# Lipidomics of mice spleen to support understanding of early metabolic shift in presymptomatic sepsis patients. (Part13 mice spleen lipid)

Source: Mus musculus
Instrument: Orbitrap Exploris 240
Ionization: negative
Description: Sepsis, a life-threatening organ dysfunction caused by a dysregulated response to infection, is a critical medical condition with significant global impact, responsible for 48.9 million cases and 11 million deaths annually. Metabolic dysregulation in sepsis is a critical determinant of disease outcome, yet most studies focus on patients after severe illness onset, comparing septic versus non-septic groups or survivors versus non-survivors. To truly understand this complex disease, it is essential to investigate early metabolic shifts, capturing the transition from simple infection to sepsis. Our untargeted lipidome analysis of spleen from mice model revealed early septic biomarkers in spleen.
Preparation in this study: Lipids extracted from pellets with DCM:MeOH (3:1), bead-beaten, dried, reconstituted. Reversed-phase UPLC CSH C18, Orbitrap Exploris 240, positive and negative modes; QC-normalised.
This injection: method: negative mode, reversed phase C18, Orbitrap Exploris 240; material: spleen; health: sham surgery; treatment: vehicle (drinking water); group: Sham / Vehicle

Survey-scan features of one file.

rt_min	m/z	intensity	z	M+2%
13.38	210.950	2.5e5	-	-
13.38	1214.156	2.3e5	-	-
13.38	626.548	1.6e5	-	-
13.38	1251.103	1.4e5	-	-
13.38	1351.139	1.0e5	-	-
13.39	1164.215	3.9e5	-	-
13.39	1161.216	3.6e5	-	-
13.39	502.137	2.8e5	-	-
13.39	1234.193	2.4e5	-	-
13.39	1097.161	2.3e5	1	-
13.39	1252.103	2.0e5	-	-
13.39	1237.149	1.7e5	-	-
13.39	599.528	1.6e5	-	-
13.39	1150.024	1.4e5	-	-
13.40	792.612	7.2e5	1	-
13.40	1120.207	5.7e5	1	21
13.40	1160.054	4.9e5	1	-
13.40	1162.218	4.4e5	-	-
13.40	1172.083	3.7e5	1	-
13.40	954.124	3.4e5	1	52
13.40	908.533	2.4e5	1	-
13.40	860.599	2.0e5	-	-
13.40	1100.157	1.6e5	-	-
13.40	1115.059	1.5e5	-	-
13.40	1235.173	1.3e5	-	-
13.40	227.494	1.2e5	-	-
13.41	935.112	7.7e5	1	87
13.41	802.574	7.2e5	1	-
13.41	1179.195	6.9e5	1	52
13.41	1162.053	6.1e5	1	47
13.41	914.549	5.4e5	1	-
13.41	1084.151	4.5e5	-	-
13.41	843.660	3.5e5	1	-
13.41	1170.083	3.1e5	1	-
13.41	836.533	2.8e5	-	-
13.41	1099.168	2.7e5	-	-
13.41	953.123	2.6e5	-	-
13.41	1211.156	2.5e5	-	-
13.41	1152.023	2.4e5	1	75
13.41	976.519	2.1e5	1	-
13.41	607.328	2.0e5	-	-
13.41	1186.138	2.0e5	-	-
13.41	1215.152	1.8e5	-	-
13.41	297.153	1.6e5	-	-
13.41	1242.074	1.5e5	1	-
13.41	1117.058	1.5e5	-	-
13.42	1289.171	3.9e5	-	-
13.42	1293.165	2.9e5	-	-
13.42	818.628	2.6e5	-	-
13.42	1238.165	2.3e5	1	-
13.42	808.586	2.1e5	-	-
13.42	1151.026	1.9e5	-	-
13.42	512.166	1.7e5	-	-
13.42	225.897	1.5e5	-	-
13.42	982.537	1.5e5	-	-
13.42	689.592	1.1e5	-	-
13.43	1019.222	7.2e5	1	85
13.43	745.136	1.7e5	-	-
13.43	219.892	1.2e5	-	-
13.44	256.955	2.4e5	-	-
13.44	1158.176	1.4e5	-	-
13.44	806.605	1.3e5	-	-
13.44	1063.247	1.2e5	-	-
13.45	995.260	4.6e5	1	98
13.45	1178.777	3.6e5	1	-
13.45	910.653	3.0e5	1	-
13.45	819.631	1.2e5	-	-
13.46	692.340	5.2e5	-	-
13.48	248.960	2.9e5	-	-
13.48	576.863	1.2e5	-	-
13.49	1024.176	8.1e5	-	-
13.49	1114.130	2.6e5	-	-
13.49	624.557	2.2e5	-	-
13.49	1205.101	2.0e5	-	-
13.49	921.150	1.9e5	-	-
13.49	1187.175	1.8e5	-	-
13.50	1111.119	7.2e5	1	-
13.50	1152.189	6.5e5	-	-
13.50	1037.197	6.5e5	1	50
13.50	1156.186	3.9e5	-	-
13.50	378.918	3.7e5	-	-
13.50	1206.098	3.2e5	-	-
13.50	1055.093	3.2e5	1	98
13.50	702.544	2.9e5	-	-
13.50	1125.176	2.6e5	1	79
13.50	1216.140	2.2e5	-	-
13.50	1117.135	1.9e5	-	-
13.50	341.049	1.9e5	-	-
13.50	1139.080	1.8e5	-	-
13.50	582.880	1.7e5	-	-
13.50	368.889	1.7e5	-	-
13.50	371.900	1.6e5	-	-
13.50	644.849	1.1e5	-	-
13.51	894.659	2.4e5	-	-
13.51	446.905	2.3e5	-	-
13.51	215.869	1.3e5	-	-
13.51	259.934	1.1e5	-	-
13.52	868.643	2.5e5	-	-
13.52	440.888	2.5e5	-	-
13.52	300.902	1.5e5	-	-
13.53	1040.122	7.0e5	1	94
13.53	1032.091	6.5e5	1	-
13.53	595.121	3.6e5	1	-
13.53	833.189	3.4e5	-	-
13.53	848.577	3.1e5	-	-
13.53	746.138	2.7e5	-	-
13.53	1267.230	2.1e5	1	-
13.53	1265.230	2.0e5	-	-
13.54	964.211	4.5e5	-	-
13.54	1031.096	3.5e5	-	-
13.54	1030.095	3.3e5	-	-
13.54	834.190	3.1e5	1	-
13.54	1035.089	1.7e5	-	-
13.55	796.546	3.2e5	-	-
13.55	514.893	1.7e5	-	-
13.56	310.931	3.4e5	-	-
13.56	949.164	2.6e5	-	-
13.56	1157.180	1.9e5	-	-
13.56	226.966	1.6e5	-	-
13.56	1278.102	1.6e5	1	-
13.57	1130.173	7.9e5	-	-
13.57	1128.174	6.9e5	-	-
13.57	1155.186	4.9e5	-	-
13.58	921.151	3.5e5	-	-
13.58	754.576	2.6e5	-	-
13.58	846.562	2.1e5	-	-
13.59	203.074	7.7e5	-	-
13.59	804.590	6.5e5	1	-
13.59	1071.166	4.0e5	1	102
13.59	909.636	3.8e5	-	-
13.59	1258.144	2.9e5	-	-
13.59	227.494	2.3e5	-	-
13.59	850.648	1.9e5	-	-
13.61	1055.619	5.9e5	1	-
13.61	915.632	4.8e5	1	-
13.61	1061.637	4.6e5	-	-
13.61	942.647	4.1e5	-	-
13.61	1222.186	3.0e5	-	-
13.61	1002.598	2.1e5	-	-
13.62	201.071	6.2e5	-	-
13.62	877.214	6.1e5	1	67
13.62	1016.725	4.5e5	-	-
13.62	874.665	4.1e5	1	-
13.62	941.636	3.7e5	-	-
13.62	1300.168	3.5e5	1	88
13.62	1323.190	3.4e5	1	-
13.62	1123.606	2.7e5	-	-
13.63	987.632	7.9e5	1	-
13.63	1286.279	3.2e5	1	-
13.63	1159.164	3.2e5	-	-
13.64	834.622	4.3e5	-	-
13.64	639.128	2.4e5	-	-
13.64	961.617	2.2e5	-	-
13.64	834.190	2.0e5	-	-
13.65	1099.196	7.3e5	1	66
13.65	594.123	6.6e5	1	-
13.65	861.184	6.4e5	-	-
13.65	1252.149	5.7e5	1	-
13.65	941.205	4.7e5	-	-
13.65	860.638	4.2e5	1	-
13.65	967.634	4.2e5	-	-
13.65	863.182	4.0e5	-	-
13.65	821.631	3.3e5	-	-
13.65	1313.159	2.4e5	-	-
13.65	962.622	2.2e5	-	-
13.65	984.622	2.1e5	-	-
13.65	609.557	1.4e5	-	-
13.66	1151.189	6.5e5	1	-
13.66	1097.200	6.1e5	1	-
13.66	1022.219	4.9e5	1	-
13.66	491.359	3.4e5	1	-
13.66	970.225	2.9e5	-	-
13.66	730.575	2.6e5	1	-
13.66	1185.191	1.2e5	-	-
13.67	657.512	3.2e5	1	-
13.67	729.474	2.6e5	-	-
13.67	968.220	2.5e5	-	-
13.67	1183.197	2.0e5	-	-
13.67	1189.228	1.3e5	-	-
13.68	1161.225	6.7e5	1	-
13.68	1159.238	4.3e5	1	-
13.68	728.340	2.4e5	1	-
13.68	1227.223	2.3e5	-	-
13.68	299.002	2.1e5	-	-
13.68	256.955	1.9e5	-	-
13.68	738.369	1.9e5	-	-
13.68	1214.160	1.9e5	1	-
13.68	221.842	1.6e5	-	-
13.68	1293.168	1.5e5	1	-
13.68	740.367	1.5e5	-	-
13.68	421.226	1.3e5	-	-
13.69	1277.097	4.9e5	1	-
13.69	263.889	1.2e5	-	-
13.69	229.920	1.0e5	-	-
13.70	780.591	5.5e5	1	19
13.70	886.653	1.8e5	1	-
13.70	1370.150	1.6e5	-	-
13.70	844.606	1.5e5	1	-
13.70	261.892	1.3e5	-	-
13.70	883.690	1.3e5	1	-
13.71	683.528	3.6e5	1	-
13.71	754.356	2.2e5	1	95
13.71	755.489	1.3e5	-	-
13.71	766.383	1.2e5	-	-
13.71	751.514	1.2e5	-	-
13.71	764.384	1.1e5	-	-
13.73	219.845	2.4e5	-	-
13.73	769.623	1.4e5	1	-
13.74	1076.118	4.7e5	1	57
13.74	1075.119	3.0e5	-	-
13.74	1084.148	2.6e5	-	-
13.74	1074.116	2.5e5	-	-
13.74	936.669	2.1e5	1	-
13.74	1205.060	2.0e5	1	-
13.74	733.543	1.9e5	1	-
13.74	1252.068	1.3e5	-	-
13.74	806.606	1.2e5	1	-
13.74	804.373	1.1e5	-	-
13.75	1065.222	4.5e5	1	92
13.75	1296.111	1.6e5	1	79
13.76	910.653	1.5e5	1	-
13.76	225.897	1.2e5	-	-
13.76	1190.226	9.9e4	-	-
13.77	1152.189	5.9e5	-	-
13.77	521.082	4.2e5	1	31
13.77	977.231	4.2e5	1	67
13.77	1040.123	4.2e5	1	89
13.77	1180.206	3.3e5	-	-
13.77	861.184	3.2e5	1	67
13.77	1051.151	3.2e5	1	45
13.77	1050.151	2.9e5	-	-
13.77	709.541	2.0e5	1	-
13.77	1032.091	2.0e5	1	-
13.77	1193.098	1.8e5	1	82
13.77	715.573	1.6e5	-	-
13.77	1381.219	1.5e5	-	-
13.77	343.995	1.4e5	-	-
13.77	662.110	1.4e5	1	-
13.77	239.949	1.4e5	-	-
13.77	1428.119	1.3e5	-	-
13.77	1431.121	1.2e5	-	-
13.77	1150.092	1.1e5	-	-
13.78	1030.158	5.2e5	-	-
13.78	964.211	3.4e5	-	-
13.78	782.369	2.4e5	-	-
13.78	661.109	2.0e5	-	-
13.78	1174.197	1.8e5	-	-
13.78	1191.098	1.5e5	1	-
13.78	371.901	1.1e5	-	-
13.78	790.400	1.1e5	-	-
13.79	1155.190	5.7e5	1	-
13.79	949.163	5.5e5	1	77
13.79	780.371	2.4e5	-	-
13.79	878.126	1.8e5	1	-
13.79	1076.190	1.6e5	-	-
13.79	205.840	1.6e5	-	-
13.79	238.932	1.2e5	-	-
13.79	1075.188	1.1e5	-	-
13.79	294.953	1.1e5	-	-
13.80	1174.110	1.3e5	-	-
13.80	215.868	1.1e5	-	-
13.81	1039.215	4.0e5	1	85
13.81	1077.188	1.9e5	1	-
13.81	912.672	1.4e5	-	-
13.81	1176.104	1.3e5	-	-
13.81	1323.108	1.3e5	1	106
13.82	628.544	5.9e5	1	38
13.82	664.588	5.7e5	1	-
13.82	655.563	5.5e5	1	-
13.82	772.586	2.8e5	1	-
13.82	654.560	2.6e5	-	-
13.82	207.837	1.4e5	-	-
13.83	1101.255	3.3e5	1	73
13.83	706.559	2.6e5	1	-
13.83	1388.004	1.6e5	1	-
13.83	732.576	1.3e5	-	-
13.83	1125.213	1.1e5	-	-
13.85	1094.220	7.5e5	1	41
13.85	990.647	5.0e5	1	-
13.85	1146.092	4.5e5	1	74
13.85	461.116	4.0e5	1	-
13.85	1145.091	3.6e5	-	-
13.85	1121.239	3.0e5	1	33
13.85	1379.108	2.9e5	1	-
13.85	803.105	2.4e5	-	-
13.85	1400.033	2.3e5	1	-
13.85	1390.003	2.3e5	1	106
13.85	1010.131	2.2e5	-	-
13.85	804.106	2.2e5	-	-
13.85	1114.228	2.1e5	-	-
13.85	984.630	2.1e5	1	-
13.85	939.644	1.6e5	1	-
13.85	1009.130	1.6e5	-	-
13.85	893.156	1.5e5	-	-
13.85	953.590	1.5e5	1	-
13.85	943.561	1.5e5	-	-
13.85	867.649	1.4e5	-	-
13.85	507.121	1.4e5	-	-
13.85	1398.032	1.3e5	1	-
13.85	568.089	1.3e5	-	-
13.85	607.328	1.2e5	-	-
13.85	1052.617	1.0e5	-	-
13.86	1266.229	3.5e5	-	-
13.86	527.447	3.4e5	1	-
13.86	1248.220	3.1e5	1	76
13.86	912.624	2.3e5	1	61
13.86	1247.220	2.1e5	-	-
13.86	1012.202	2.0e5	-	-
13.86	1058.633	1.7e5	-	-
13.86	927.678	1.6e5	-	-
13.86	798.601	1.4e5	-	-
13.86	1161.225	1.4e5	1	-
13.86	1056.048	1.3e5	1	62
13.86	1006.618	1.3e5	1	-
13.86	346.018	1.2e5	-	-
13.86	737.593	1.1e5	-	-
13.87	896.643	7.9e5	1	13
13.87	818.628	7.7e5	1	43
13.87	833.674	2.6e5	1	-
13.87	493.242	2.1e5	1	-
13.87	1383.872	1.3e5	1	-
13.88	1263.138	3.2e5	1	-
13.88	1265.230	2.4e5	-	-
13.88	964.632	1.9e5	1	-
13.88	1429.117	1.7e5	-	-
13.88	502.138	1.3e5	-	-
13.88	1270.226	1.1e5	-	-
13.88	1371.157	1.0e5	-	-
13.89	703.582	4.4e5	-	-
13.89	210.950	1.9e5	-	-
13.89	848.615	1.5e5	-	-
13.89	1423.177	1.1e5	-	-
13.90	806.606	4.6e5	1	-
13.90	804.581	1.7e5	-	-
13.91	231.932	1.5e5	-	-
13.92	1332.163	6.1e5	1	-
13.92	1352.174	3.4e5	-	-
13.92	1261.285	3.4e5	1	71
13.92	654.559	2.2e5	-	-
13.92	1260.287	2.1e5	-	-
13.92	1387.170	2.1e5	1	102
13.93	1273.306	7.6e5	1	98
13.93	1346.226	6.9e5	1	100
13.93	242.943	6.1e5	-	-
13.93	1038.234	6.1e5	1	-
13.93	1037.234	4.6e5	-	-
13.93	1011.200	4.5e5	1	66
13.93	203.074	4.0e5	-	-
13.93	1303.219	3.1e5	-	-
13.93	1364.143	3.1e5	-	-
13.93	1366.141	2.7e5	-	-
13.93	935.111	2.7e5	1	69
13.93	1363.288	2.4e5	-	-
13.93	1343.192	2.3e5	-	-
13.93	803.106	2.2e5	-	-
13.93	582.880	2.0e5	-	-
13.93	1359.302	1.8e5	-	-
13.93	227.493	1.8e5	-	-
13.93	1373.181	1.8e5	1	85
13.94	521.082	6.0e5	1	-
13.94	951.233	5.8e5	1	73
13.94	1103.251	4.3e5	1	-
13.94	1101.258	3.7e5	1	-
13.94	1325.189	2.5e5	-	-
13.94	1361.293	2.1e5	-	-
13.94	201.071	2.0e5	-	-
13.94	372.901	1.8e5	-	-
13.94	1377.187	1.7e5	-	-
13.94	576.863	1.5e5	-	-
13.94	644.850	1.3e5	-	-
13.95	1179.179	6.3e5	1	-
13.95	1152.188	5.1e5	-	-
13.95	913.662	3.4e5	1	-
13.95	1353.177	3.0e5	1	-
13.95	288.936	2.6e5	-	-
13.95	1386.169	1.9e5	-	-
13.96	1203.177	7.7e5	-	-
13.96	1342.191	4.0e5	-	-
13.96	440.889	2.0e5	-	-
13.98	1279.100	7.0e5	1	47
13.98	1277.101	5.3e5	1	-
13.98	671.100	1.6e5	-	-
13.98	1163.162	1.5e5	-	-
13.99	1183.268	7.9e5	1	91
13.99	1192.163	5.4e5	1	-
13.99	1202.193	3.2e5	-	-
13.99	1184.132	2.6e5	1	62
13.99	1182.127	1.7e5	1	-
14.00	808.620	1.3e5	-	-
14.00	1304.217	1.1e5	1	-
14.02	807.609	1.2e5	-	-
14.03	507.121	7.7e5	1	23
14.03	1330.041	3.2e5	1	92
14.03	1039.232	1.7e5	1	-
14.03	1319.143	1.4e5	1	-
14.03	225.897	1.1e5	-	-
14.03	1216.231	1.0e5	1	-
14.04	1120.240	7.3e5	1	33
14.04	1154.163	6.6e5	1	107
14.04	1145.137	6.3e5	1	94
